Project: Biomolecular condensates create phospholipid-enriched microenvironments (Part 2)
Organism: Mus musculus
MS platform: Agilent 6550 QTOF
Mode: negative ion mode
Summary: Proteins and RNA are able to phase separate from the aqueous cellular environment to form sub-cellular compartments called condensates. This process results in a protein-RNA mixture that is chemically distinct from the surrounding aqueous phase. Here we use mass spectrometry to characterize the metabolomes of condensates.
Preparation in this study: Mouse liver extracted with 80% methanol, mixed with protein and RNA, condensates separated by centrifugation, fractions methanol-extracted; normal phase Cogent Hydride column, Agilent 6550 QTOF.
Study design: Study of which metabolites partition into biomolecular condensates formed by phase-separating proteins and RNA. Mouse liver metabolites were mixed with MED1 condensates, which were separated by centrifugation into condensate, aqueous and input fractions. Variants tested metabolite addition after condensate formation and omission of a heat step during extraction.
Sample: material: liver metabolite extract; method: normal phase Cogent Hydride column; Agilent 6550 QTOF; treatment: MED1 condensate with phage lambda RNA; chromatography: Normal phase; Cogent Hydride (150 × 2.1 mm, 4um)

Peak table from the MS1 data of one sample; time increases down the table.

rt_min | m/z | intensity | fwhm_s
0.69 | 159.066 | 4.2e4 | 13
0.69 | 99.009 | 4.1e4 | 13
0.69 | 331.036 | 3.2e4 | 15
0.69 | 367.004 | 2.8e4 | 12
0.69 | 132.954 | 2.4e4 | 9
0.69 | 426.998 | 2.2e4 | 9
0.69 | 371.002 | 2.2e4 | 11
0.69 | 205.011 | 2.2e4 | 10
0.69 | 171.103 | 2.1e4 | 10
0.69 | 247.940 | 2.1e4 | 9
0.69 | 437.008 | 2.0e4 | 8
0.69 | 319.001 | 2.0e4 | 9
0.69 | 405.268 | 1.6e4 | 8
0.71 | 376.991 | 3.3e4 | 11
0.71 | 393.011 | 3.2e4 | 12
0.71 | 129.092 | 3.0e4 | 12
0.71 | 441.003 | 2.7e4 | 16
0.71 | 204.991 | 2.6e4 | 12
0.71 | 268.997 | 2.5e4 | 9
0.71 | 302.008 | 2.1e4 | 11
0.71 | 499.012 | 1.9e4 | 8
0.71 | 384.013 | 1.8e4 | 8
0.73 | 242.988 | 4.1e4 | 16
0.73 | 285.002 | 3.0e4 | 13
0.73 | 339.327 | 2.8e4 | 10
0.73 | 459.001 | 2.6e4 | 11
0.73 | 330.002 | 2.4e4 | 14
0.73 | 60.017 | 2.2e4 | 11
0.73 | 139.999 | 1.9e4 | 7
0.73 | 443.011 | 1.8e4 | 7
0.73 | 563.576 | 1.8e4 | 9
0.73 | 272.883 | 1.7e4 | 7
0.73 | 241.003 | 1.7e4 | 7
0.73 | 413.011 | 1.7e4 | 7
0.73 | 605.623 | 1.7e4 | 7
0.73 | 366.015 | 1.6e4 | 6
0.73 | 601.020 | 1.6e4 | 7
0.73 | 413.824 | 1.5e4 | 6
0.74 | 269.249 | 4.4e4 | 13
0.74 | 270.990 | 3.4e4 | 20
0.74 | 89.025 | 3.4e4 | 12
0.74 | 316.533 | 2.8e4 | 12
0.74 | 335.002 | 2.6e4 | 10
0.74 | 455.009 | 2.4e4 | 10
0.74 | 129.056 | 2.4e4 | 10
0.74 | 257.036 | 2.3e4 | 14
0.74 | 423.420 | 2.3e4 | 9
0.74 | 307.002 | 2.3e4 | 10
0.74 | 479.484 | 2.2e4 | 9
0.74 | 115.076 | 2.2e4 | 10
0.74 | 192.912 | 2.0e4 | 10
0.74 | 270.004 | 1.9e4 | 9
0.74 | 157.088 | 1.8e4 | 8
0.74 | 213.150 | 1.7e4 | 7
0.74 | 297.001 | 1.7e4 | 6
0.74 | 201.113 | 1.6e4 | 4
0.74 | 292.011 | 1.5e4 | 7
0.74 | 218.007 | 1.5e4 | 6
0.76 | 379.252 | 4.4e4 | 13
0.76 | 208.935 | 4.1e4 | 12
0.76 | 241.217 | 4.1e4 | 13
0.76 | 185.155 | 4.0e4 | 12
0.76 | 170.991 | 3.8e4 | 21
0.76 | 361.997 | 3.8e4 | 16
0.76 | 176.999 | 3.5e4 | 18
0.76 | 187.072 | 3.4e4 | 12
0.76 | 92.996 | 3.3e4 | 17
0.76 | 311.295 | 3.2e4 | 11
0.76 | 142.995 | 2.8e4 | 15
0.76 | 389.011 | 2.8e4 | 11
0.76 | 276.932 | 2.8e4 | 11
0.76 | 236.921 | 2.7e4 | 11
0.76 | 325.045 | 2.7e4 | 6
0.76 | 36.965 | 2.6e4 | 9
0.76 | 367.358 | 2.5e4 | 9
0.76 | 417.010 | 2.4e4 | 11
0.76 | 259.921 | 2.4e4 | 9
0.76 | 463.187 | 2.4e4 | 9
0.76 | 535.544 | 2.2e4 | 9
0.76 | 508.812 | 1.9e4 | 5
0.76 | 414.876 | 1.9e4 | 6
0.76 | 577.592 | 1.8e4 | 8
0.76 | 299.004 | 1.8e4 | 5
0.76 | 182.989 | 1.8e4 | 8
0.76 | 185.119 | 1.8e4 | 8
0.76 | 581.012 | 1.7e4 | 7
0.76 | 479.013 | 1.7e4 | 8
0.76 | 210.932 | 1.7e4 | 5
0.76 | 527.008 | 1.7e4 | 6
0.76 | 143.081 | 1.6e4 | 4
0.76 | 358.011 | 1.6e4 | 8
0.76 | 256.998 | 1.6e4 | 5
0.76 | 561.017 | 1.6e4 | 7
0.76 | 156.999 | 1.5e4 | 4
0.76 | 627.021 | 1.4e4 | 5
0.78 | 294.984 | 4.6e4 | 19
0.78 | 34.968 | 4.4e4 | 13
0.78 | 227.202 | 4.4e4 | 13
0.78 | 143.108 | 4.4e4 | 13
0.78 | 396.865 | 4.4e4 | 10
0.78 | 218.078 | 4.1e4 | 12
0.78 | 199.170 | 3.9e4 | 13
0.78 | 297.280 | 3.8e4 | 12
0.78 | 118.928 | 3.4e4 | 13
0.78 | 302.997 | 3.4e4 | 18
0.78 | 490.802 | 3.3e4 | 9
0.78 | 325.311 | 3.3e4 | 10
0.78 | 373.009 | 3.2e4 | 13
0.78 | 391.093 | 3.2e4 | 12
0.78 | 369.006 | 2.9e4 | 12
0.78 | 353.342 | 2.9e4 | 11
0.78 | 381.374 | 2.9e4 | 10
0.78 | 508.049 | 2.9e4 | 10
0.78 | 146.988 | 2.9e4 | 15
0.78 | 474.842 | 2.8e4 | 8
0.78 | 503.009 | 2.7e4 | 11
0.78 | 409.405 | 2.6e4 | 10
0.78 | 423.008 | 2.6e4 | 14
0.78 | 215.068 | 2.6e4 | 11
0.78 | 493.499 | 2.5e4 | 9
0.78 | 521.529 | 2.5e4 | 10
0.78 | 395.389 | 2.5e4 | 9
0.78 | 437.436 | 2.4e4 | 10
0.78 | 385.004 | 2.4e4 | 10
0.78 | 363.004 | 2.4e4 | 9
0.78 | 187.999 | 2.4e4 | 10
0.78 | 369.060 | 2.3e4 | 8
0.78 | 505.012 | 2.3e4 | 9
0.78 | 549.560 | 2.3e4 | 9
0.78 | 247.094 | 2.3e4 | 9
0.78 | 399.010 | 2.2e4 | 9
0.78 | 451.451 | 2.2e4 | 9
0.78 | 517.013 | 2.2e4 | 9
0.78 | 206.998 | 2.2e4 | 10
0.78 | 491.007 | 2.2e4 | 11
0.78 | 350.914 | 2.2e4 | 8
0.78 | 485.009 | 2.1e4 | 9
0.78 | 281.999 | 2.1e4 | 10
0.78 | 523.011 | 2.1e4 | 10
0.78 | 549.016 | 2.0e4 | 9
0.78 | 216.854 | 2.0e4 | 9
0.78 | 274.999 | 2.0e4 | 9
0.78 | 555.014 | 2.0e4 | 9
0.78 | 451.009 | 2.0e4 | 9
0.78 | 262.997 | 2.0e4 | 9
0.78 | 434.013 | 2.0e4 | 7
0.78 | 101.002 | 2.0e4 | 9
0.78 | 236.106 | 2.0e4 | 8
0.78 | 565.018 | 2.0e4 | 8
0.78 | 495.015 | 1.9e4 | 8
0.78 | 387.007 | 1.9e4 | 9
0.78 | 461.014 | 1.9e4 | 7
0.78 | 199.134 | 1.9e4 | 8
0.78 | 264.999 | 1.9e4 | 9
0.78 | 537.015 | 1.8e4 | 9
0.78 | 541.008 | 1.8e4 | 7
0.78 | 533.015 | 1.8e4 | 7
0.78 | 587.017 | 1.8e4 | 7
0.78 | 535.012 | 1.8e4 | 7
0.78 | 605.018 | 1.8e4 | 8
0.78 | 475.014 | 1.8e4 | 8
0.78 | 489.014 | 1.8e4 | 8
0.78 | 529.015 | 1.8e4 | 7
0.78 | 515.013 | 1.8e4 | 8
0.78 | 619.021 | 1.8e4 | 6
0.78 | 595.018 | 1.7e4 | 7
0.78 | 465.012 | 1.7e4 | 9
0.78 | 567.014 | 1.7e4 | 7
0.78 | 551.016 | 1.7e4 | 7
0.78 | 569.017 | 1.7e4 | 8
0.78 | 416.018 | 1.7e4 | 8
0.78 | 497.014 | 1.7e4 | 7
0.78 | 525.016 | 1.7e4 | 7
0.78 | 579.019 | 1.7e4 | 7
0.78 | 493.014 | 1.7e4 | 7
0.78 | 516.021 | 1.7e4 | 5
0.78 | 547.015 | 1.7e4 | 8
0.78 | 507.015 | 1.6e4 | 8
0.78 | 72.993 | 1.6e4 | 7
0.78 | 281.249 | 1.6e4 | 7
0.78 | 186.978 | 1.6e4 | 7
0.78 | 589.020 | 1.6e4 | 5
0.78 | 545.018 | 1.6e4 | 8
0.78 | 553.014 | 1.6e4 | 7
0.78 | 559.013 | 1.6e4 | 6
0.78 | 432.015 | 1.6e4 | 6
0.78 | 557.021 | 1.6e4 | 7
0.78 | 623.016 | 1.6e4 | 6
0.78 | 585.016 | 1.5e4 | 7
0.78 | 637.021 | 1.5e4 | 6
0.78 | 611.018 | 1.5e4 | 4
0.78 | 484.014 | 1.5e4 | 6
0.78 | 597.019 | 1.5e4 | 6
0.78 | 799.130 | 1.5e4 | 6
0.78 | 631.020 | 1.5e4 | 5
0.78 | 571.019 | 1.4e4 | 5
0.78 | 609.020 | 1.4e4 | 7
0.79 | 309.000 | 4.0e4 | 20
0.79 | 213.186 | 3.9e4 | 12
0.79 | 273.073 | 3.8e4 | 12
